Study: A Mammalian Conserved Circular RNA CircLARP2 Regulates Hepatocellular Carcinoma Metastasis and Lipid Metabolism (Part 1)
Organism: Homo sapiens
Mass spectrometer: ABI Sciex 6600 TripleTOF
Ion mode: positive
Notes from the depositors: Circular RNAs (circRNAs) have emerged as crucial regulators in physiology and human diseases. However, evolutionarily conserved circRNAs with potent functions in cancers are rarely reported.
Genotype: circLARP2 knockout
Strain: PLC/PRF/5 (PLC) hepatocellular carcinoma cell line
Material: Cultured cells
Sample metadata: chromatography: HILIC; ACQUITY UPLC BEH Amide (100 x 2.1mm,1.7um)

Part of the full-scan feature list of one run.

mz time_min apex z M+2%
321.042 5.74 8.7e3 1 14
869.221 5.74 6.5e3 1 -
603.119 5.74 5.0e3 - -
834.148 5.74 4.8e3 - -
607.207 5.74 3.5e3 - -
469.093 5.74 2.4e3 - -
645.103 5.74 2.3e3 - -
440.089 5.74 2.3e3 - -
119.699 5.74 2.3e3 - -
142.046 5.75 1.9e4 1 -
175.118 5.75 1.6e4 - -
334.139 5.75 8.2e3 - -
609.128 5.75 6.7e3 1 -
299.170 5.75 5.6e3 - -
640.127 5.75 5.3e3 2 -
750.168 5.75 3.4e3 1 25
430.176 5.75 3.2e3 - -
432.167 5.75 3.2e3 - -
569.610 5.75 2.9e3 - -
975.196 5.75 2.8e3 - -
569.071 5.75 2.8e3 - -
447.108 5.76 1.7e4 1 -
476.133 5.76 8.6e3 1 -
356.120 5.76 5.4e3 - -
330.139 5.76 5.1e3 - -
123.054 5.76 3.7e3 - -
286.988 5.76 2.6e3 - -
462.080 5.78 9.4e3 1 -
334.135 5.78 9.2e3 - -
596.148 5.78 8.1e3 - -
317.109 5.78 4.0e3 - -
737.184 5.78 3.3e3 1 -
471.082 5.78 2.8e3 - -
403.228 5.78 2.6e3 - -
295.127 5.79 7.5e3 1 -
501.149 5.79 6.3e3 1 -
166.084 5.79 5.6e3 - -
295.102 5.79 5.4e3 - -
182.057 5.79 2.5e3 - -
314.067 5.80 1.7e4 1 -
